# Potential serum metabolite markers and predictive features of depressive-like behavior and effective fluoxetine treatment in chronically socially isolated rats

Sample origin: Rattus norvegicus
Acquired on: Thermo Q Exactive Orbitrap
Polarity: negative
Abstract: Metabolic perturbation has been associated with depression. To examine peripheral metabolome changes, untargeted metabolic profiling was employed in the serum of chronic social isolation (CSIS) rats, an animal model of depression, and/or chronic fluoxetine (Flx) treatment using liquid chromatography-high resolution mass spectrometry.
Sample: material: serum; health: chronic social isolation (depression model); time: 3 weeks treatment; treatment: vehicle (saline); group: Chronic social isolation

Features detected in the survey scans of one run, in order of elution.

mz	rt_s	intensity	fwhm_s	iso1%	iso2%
167.0722	61	4.4e5	17	-	-
393.2285	61	4.1e5	21	-	-
86.0001	61	3.7e5	10	-	-
66.0097	61	3.6e5	10	-	-
231.9319	61	3.4e5	17	-	-
145.0518	61	3.2e5	21	-	-
227.1294	61	3.0e5	21	-	-
115.0414	61	2.9e5	17	-	-
121.0308	61	2.9e5	14	-	-
157.0515	61	2.9e5	21	-	-
134.8663	61	2.8e5	14	-	-
158.0832	61	2.8e5	14	-	-
92.0352	61	2.6e5	17	-	-
145.0881	61	2.4e5	31	-	-
365.1971	61	2.3e5	17	-	-
237.1134	61	2.0e5	17	-	-
171.1036	61	2.0e5	21	-	-
75.0089	61	1.9e5	17	-	-
109.0672	61	1.5e5	28	-	-
123.0829	61	1.5e5	17	-	-
179.0723	61	1.4e5	17	-	-
128.0366	61	1.4e5	14	-	-
315.1965	61	1.4e5	14	-	-
239.1290	61	1.3e5	14	-	-
169.0879	61	1.2e5	14	-	-
161.0465	61	1.1e5	21	-	-
231.0882	61	9.5e4	17	-	-
253.1446	61	9.5e4	21	-	-
152.0364	61	9.5e4	21	-	-
142.0519	61	8.7e4	21	-	-
139.1140	61	8.4e4	14	-	-
122.0261	61	7.2e4	21	-	-
140.0365	61	6.2e4	21	-	-
347.1864	61	6.1e4	24	-	-
194.0827	61	6.0e4	21	-	-
225.0621	61	5.8e4	28	-	-
198.0238	61	5.2e4	21	-	-
61.9864	61	4.2e4	24	-	-
126.9372	65	2.8e5	14	-	-
160.8430	65	2.7e5	10	-	-
118.9054	65	2.6e5	17	-	-
96.0099	65	2.4e5	20	-	-
162.8401	65	2.3e5	17	-	-
128.9343	65	1.9e5	17	-	-
135.9721	65	1.8e5	14	-	-
291.0662	65	1.3e5	10	-	-
201.8027	65	1.0e5	17	-	-
131.0361	65	9.1e4	20	-	-
178.8813	65	8.0e4	14	-	-
887.5558	65	7.6e4	10	-	-
166.0154	65	7.4e4	24	-	-
155.8753	65	6.7e4	24	-	-
144.0676	65	6.0e4	20	-	-
71.0139	65	6.0e4	14	-	-
150.9923	65	2.0e4	21	-	-
183.0054	68	1.5e5	14	-	-
254.0802	68	2.9e4	20	-	-
138.0208	71	4.6e5	14	-	-
311.2227	71	3.7e5	14	-	-
172.0413	71	8.7e4	21	-	-
420.0985	71	1.7e4	14	-	-
140.0113	71	1.0e4	20	-	-
398.2182	75	4.6e5	14	-	-
359.2227	75	3.9e5	10	-	-
185.0826	75	3.2e5	11	-	-
261.0436	75	2.1e5	14	-	-
137.0983	75	2.0e5	11	-	-
361.2384	75	1.9e5	10	-	-
183.1033	75	1.8e5	20	-	-
211.1345	75	1.3e5	14	-	-
141.0933	75	1.1e5	14	-	-
422.2182	75	1.1e5	10	-	-
372.2026	75	9.4e4	10	-	-
173.1191	75	9.3e4	27	-	-
281.0986	75	5.6e4	17	-	-
412.1975	75	5.6e4	24	-	-
424.2342	75	5.0e4	10	-	-
473.2825	75	4.4e4	17	-	-
208.0655	75	3.4e4	14	-	-
63.9925	75	3.2e4	17	-	-
219.1071	75	2.5e4	24	-	-
430.1270	75	2.3e4	14	-	-
61.9895	75	2.2e4	14	-	-
133.9930	75	1.4e4	17	-	-
340.1587	75	1.3e4	14	-	-
195.0305	78	2.4e5	10	-	-
179.0723	78	1.8e5	10	-	-
215.1295	78	1.3e5	17	-	-
237.1135	78	1.2e5	14	-	-
227.1294	78	1.1e5	14	-	-
299.2590	78	1.0e5	14	-	-
267.1241	78	4.9e4	14	-	-
140.9874	78	2.6e4	20	-	-
141.9249	78	2.0e4	17	-	-
145.0881	82	4.3e5	14	-	-
199.1346	82	4.2e5	14	-	-
153.0568	82	3.1e5	14	-	-
414.2133	82	3.0e5	14	21	-
375.2175	82	2.9e5	14	-	-
233.0127	82	2.9e5	14	8	-
430.2080	82	2.2e5	17	-	-
235.0284	82	1.9e5	14	-	-
199.0982	82	1.4e5	14	-	-
157.0516	82	1.4e5	14	-	-
391.2126	82	1.4e5	14	28	-
377.2332	82	1.4e5	14	-	-
225.1136	82	1.3e5	14	-	-
438.2131	82	1.2e5	14	-	-
61.9863	82	9.5e4	14	-	-
122.0261	82	8.6e4	14	-	-
213.1138	82	7.1e4	14	-	-
349.2020	82	6.9e4	20	-	-
125.0984	82	5.6e4	17	-	-
239.0928	82	4.9e4	14	-	-
239.1292	82	4.7e4	17	-	-
149.0255	82	4.6e4	10	-	-
208.0983	82	4.1e4	14	-	-
327.2177	82	3.6e4	14	-	-
255.1239	82	3.6e4	14	-	-
251.1290	82	2.8e4	17	-	-
82.0302	82	1.7e4	17	-	-
83.0254	85	2.3e5	43	-	-
143.1088	85	1.2e5	10	-	-
403.1890	85	1.2e5	14	19	30
241.1449	85	9.6e4	10	-	-
130.0884	85	8.9e4	10	-	-
127.0413	85	8.4e4	10	-	-
125.9302	85	7.5e4	14	-	-
197.0826	85	7.1e4	14	-	-
271.9993	85	6.2e4	14	-	-
240.9790	85	5.6e4	10	-	-
204.0307	85	5.2e4	14	-	-
73.0296	85	4.7e4	14	-	-
427.1883	85	2.8e4	14	-	-
118.0172	85	2.2e4	20	-	-
153.0931	85	2.0e4	17	-	-
379.2489	85	1.7e4	17	-	-
241.1082	88	1.1e5	19	-	-
89.0469	92	4.6e5	10	-	-
121.0307	92	4.2e5	16	-	-
188.0935	92	2.6e5	16	-	-
79.9552	92	1.8e5	13	-	-
203.0929	92	1.1e5	23	-	-
135.0311	95	4.2e5	10	-	-
120.9024	95	3.9e5	13	-	-
197.8085	95	3.4e5	16	-	-
156.0676	95	3.1e5	19	-	-
217.0721	95	2.9e5	16	-	-
163.0411	95	2.5e5	23	-	-
195.8118	95	2.0e5	20	-	-
128.0365	95	1.9e5	16	-	-
162.8951	95	1.8e5	16	-	-
144.0465	95	1.8e5	23	-	-
393.2283	95	1.5e5	20	-	-
160.8979	95	1.2e5	26	-	-
407.2059	95	1.0e5	26	-	-
230.1035	98	1.9e5	16	-	-
135.8959	98	5.1e4	33	-	-
89.0477	101	4.6e5	20	-	-
142.0520	101	1.5e5	10	-	-
72.9932	101	7.0e4	36	-	-
265.0750	108	4.5e5	13	-	-
100.9346	108	2.1e5	39	-	-
231.0682	108	1.6e5	23	-	-
101.0255	108	1.4e5	13	-	-
130.0602	108	1.1e5	29	-	-
134.9770	108	1.1e5	10	-	-
115.9221	108	1.1e5	13	-	-
85.0299	108	1.1e5	33	-	-
267.1084	108	8.4e4	13	-	-
136.8642	108	6.2e4	13	-	-
250.1119	111	4.1e5	13	-	-
389.0910	111	4.0e5	13	-	-
134.8960	111	2.5e5	33	-	-
188.9504	111	2.2e5	33	-	-
216.0880	111	1.5e5	10	-	-
174.0779	111	1.2e5	10	-	-
73.0287	114	4.0e5	16	-	-
324.0004	114	5.2e4	23	-	-
150.9989	114	4.0e4	101	-	-
231.0335	118	3.1e5	16	-	-
192.9818	118	1.5e5	20	-	-
115.0050	118	1.3e5	19	-	-
289.0385	118	1.1e5	10	-	-
177.0235	118	1.1e5	13	-	-
429.1946	118	1.1e5	13	-	-
258.0441	118	8.9e4	10	-	-
248.0962	118	5.6e4	20	-	-
247.0282	121	4.2e5	13	-	-
216.9449	121	3.6e5	13	-	-
243.0332	121	2.1e5	13	-	-
274.0391	121	1.4e5	13	-	-
75.0339	121	1.2e5	13	-	-
73.0129	121	8.1e4	13	-	-
276.0180	121	7.5e4	13	-	-
293.0158	121	6.4e4	13	-	-
73.0458	121	2.7e4	16	-	-
257.0279	124	4.1e5	13	-	-
117.0248	124	4.0e5	13	-	-
117.0163	124	3.9e5	16	-	-
172.9555	124	2.0e5	13	-	-
117.0263	124	1.8e5	13	-	-
236.0964	124	1.0e5	13	-	-
117.0284	124	8.7e4	13	-	-
201.9976	124	6.4e4	19	-	-
278.9233	124	3.6e4	19	-	-
273.0017	124	3.3e4	13	-	-
257.9475	124	2.8e4	16	-	-
260.0595	124	2.5e4	13	-	-
320.1168	127	6.4e4	13	-	-
173.0826	127	5.0e4	26	-	-
151.0411	127	4.7e4	16	-	-
178.8812	131	4.3e5	19	-	-
250.0720	131	3.1e5	10	16	-
180.8797	131	1.8e5	23	-	-
168.0674	131	1.5e4	13	-	-
74.0248	134	1.9e5	13	-	-
190.0366	134	1.5e5	10	-	-
96.9610	134	1.4e5	10	-	-
361.1505	134	6.7e4	10	-	-
187.0619	134	3.6e4	16	-	-
300.9753	137	4.8e5	10	-	-
333.1553	137	4.7e4	23	-	-
197.8086	140	8.6e4	36	-	-
136.8928	140	8.1e4	33	-	-
144.0313	140	8.0e4	20	-	-
99.0461	140	4.3e4	10	-	-
248.0599	140	3.7e4	17	-	-
258.0615	140	3.1e4	10	-	-
248.0235	140	3.0e4	17	-	-
162.0241	140	2.7e4	20	-	-
230.0719	140	2.6e4	20	-	-
188.0460	140	1.7e4	23	-	-
134.8959	144	2.6e5	33	-	-
119.0515	144	1.1e5	10	-	-
216.0565	144	1.1e5	10	-	-
188.9504	144	1.0e5	56	-	-
229.1196	144	6.8e4	10	-	-
229.0178	144	6.5e4	23	-	-
204.0881	144	5.8e4	23	-	-
209.0671	144	5.4e4	17	-	-
291.0179	144	4.5e4	13	-	-
190.0517	144	3.5e4	20	-	-
135.8959	144	3.2e4	33	-	-
115.0220	144	2.6e4	20	-	-
201.0388	144	2.6e4	23	-	-
138.0319	144	2.5e4	13	-	-
146.9670	144	2.4e4	23	-	-
251.0595	147	2.9e5	13	10	-
238.9692	147	2.7e5	13	-	-
215.1043	147	1.9e5	10	-	-
349.0021	147	1.9e5	13	14	-
259.1297	147	1.1e5	13	-	-
311.0230	147	1.0e5	13	-	-
311.0338	147	5.8e4	13	-	-
239.0595	147	4.5e4	13	-	-
89.0432	147	2.0e4	23	-	-
116.0447	147	1.6e4	43	-	-
202.0728	150	1.5e5	17	-	-
297.1453	150	1.1e5	13	-	-
189.9988	150	8.3e4	20	-	-
363.0755	150	8.3e4	13	-	-
116.0519	150	7.7e4	30	-	-
249.0075	150	7.3e4	13	-	-
108.0468	150	6.6e4	13	-	-
169.0185	150	4.6e4	10	-	-
258.0080	150	4.2e4	13	-	-
635.4529	154	3.8e5	17	35	9
102.0207	154	1.1e5	13	-	-
74.0249	154	7.9e4	13	-	-
633.4375	154	6.8e4	13	-	-
223.0575	154	5.8e4	17	-	-
698.4494	154	4.7e4	13	-	-
98.0257	154	4.3e4	27	-	-
243.0985	154	3.6e4	13	-	-
138.0317	154	3.2e4	17	-	-
200.0572	154	2.9e4	23	-	-
210.0235	157	3.5e5	13	-	-
218.0132	157	1.6e5	13	-	-
670.4175	157	1.4e5	13	46	-
262.9866	157	7.0e4	17	-	-
243.9679	157	5.5e4	33	-	-
645.3961	157	4.3e4	13	-	-
356.1534	157	1.8e4	17	-	-
172.0413	157	1.8e4	46	-	-
126.0208	157	1.4e4	59	-	-
256.0650	160	4.5e5	17	11	-
290.0629	160	2.5e5	13	-	-
642.3862	160	2.2e5	13	66	-
265.0409	160	1.7e5	13	-	-
605.4060	160	1.6e5	17	-	-
204.0881	160	8.6e4	13	-	-
315.0834	160	7.2e4	13	-	-
73.9707	160	5.1e4	79	-	-
111.0214	160	5.0e4	20	-	-
297.0554	160	1.6e4	13	-	-
145.0630	164	2.5e5	13	-	-
102.0571	164	2.3e5	20	-	-
446.1225	164	1.3e5	13	-	-
125.0256	164	4.9e4	20	-	-
448.1192	164	3.6e4	13	-	-
157.8729	164	2.9e4	46	-	-
290.0340	164	1.3e4	13	-	-
189.0583	167	4.4e5	13	-	-
137.0368	167	4.0e5	13	-	-
615.3673	167	3.7e5	16	35	38
219.0685	167	3.4e5	10	-	-
242.0131	167	2.9e5	13	7	-
577.3744	167	2.3e5	13	38	-
398.1010	167	2.1e5	16	-	-
174.0779	167	1.7e5	13	-	-
245.0612	167	1.7e5	10	-	-
436.0932	167	1.6e5	13	-	-
587.3355	167	1.4e5	10	-	-
168.0675	167	1.3e5	13	-	-
288.0003	167	1.2e5	16	-	-
119.0412	167	1.2e5	10	-	-
165.0235	167	1.2e5	16	-	-
177.0412	167	1.2e5	13	-	-
271.1298	167	1.2e5	13	-	-
89.0469	167	1.1e5	19	-	-
188.0619	167	1.1e5	13	-	-
145.0517	167	9.7e4	16	-	-
235.0463	167	8.8e4	16	-	-
134.0552	167	8.5e4	40	-	-
201.0233	167	8.0e4	36	-	-
119.0509	167	7.8e4	17	-	-
262.0024	167	7.5e4	13	-	-
105.0205	167	7.5e4	16	-	-
203.0569	167	7.0e4	26	-	-
155.8752	167	6.6e4	46	-	-
124.0779	167	6.6e4	13	-	-
160.8431	167	6.2e4	10	-	-
203.9976	167	6.1e4	16	-	-
162.8401	167	6.0e4	13	-	-
306.9951	167	5.9e4	13	-	-
173.0464	167	5.2e4	23	-	-
133.0155	167	5.1e4	36	-	-
190.9660	167	5.1e4	17	-	-
233.1034	167	4.8e4	33	-	-
260.0235	167	4.0e4	10	-	-
184.0623	167	3.9e4	20	-	-
205.0722	167	3.8e4	20	-	-
305.1239	167	3.6e4	23	-	-
276.0543	167	3.5e4	23	-	-
207.0512	167	3.2e4	62	-	-
249.0981	167	3.0e4	30	-	-
389.2182	167	3.0e4	16	-	-
463.1128	167	2.7e4	16	-	-
167.8376	167	2.6e4	10	-	-
169.8350	167	2.6e4	10	-	-
303.1082	167	2.5e4	26	-	-
114.0209	167	2.2e4	66	-	-
173.0828	167	2.1e4	23	-	-
181.0185	167	1.9e4	37	-	-
199.0384	167	1.8e4	27	-	-
232.0650	167	1.7e4	23	-	-
209.0494	167	1.7e4	23	-	-
239.0775	170	2.0e5	32	7	-
202.0728	170	1.8e5	13	-	-
200.0207	170	1.2e5	13	-	-
234.0621	170	1.1e5	16	-	-
708.4331	170	1.1e5	13	-	-
494.2580	170	1.1e5	16	24	-
305.1048	170	4.6e4	16	-	-
89.0137	170	4.1e4	16	-	-
392.0479	170	3.4e4	13	-	-
309.1738	170	2.7e4	23	-	-
88.0046	170	2.1e4	56	-	-
412.1169	170	2.0e4	23	-	-
158.0469	170	1.8e4	13	-	-
117.9300	170	1.8e4	46	-	-
140.9874	170	1.6e4	23	-	-
84.9517	174	3.5e5	10	-	-
347.1168	174	2.4e5	16	14	-
128.0312	174	2.3e5	10	-	-
164.0130	174	2.0e5	19	-	-
680.4025	174	1.2e5	13	-	-
247.0281	174	8.8e4	13	-	-
166.0099	174	7.1e4	19	-	-
172.9921	174	5.1e4	29	-	-
128.0293	174	4.7e4	16	-	-
231.0626	174	3.6e4	16	-	-
99.9267	174	3.3e4	23	-	-
556.2987	174	2.8e4	16	-	-
231.0875	174	2.3e4	26	-	-
134.0007	174	2.1e4	52	-	-
233.1548	174	2.1e4	46	-	-
143.0724	174	1.8e4	42	-	-
237.0619	174	1.7e4	32	-	-
134.0385	177	4.0e5	16	7	-
163.0410	177	3.5e5	16	-	-
208.0655	177	3.1e5	16	-	-
464.3015	177	2.6e5	13	36	-
138.0572	177	2.4e5	13	-	-
133.0306	177	2.4e5	13	-	-
279.0596	177	2.3e5	16	-	-
187.0256	177	2.2e5	16	-	-
178.0280	177	1.6e5	13	-	-
227.9611	177	1.4e5	16	-	-
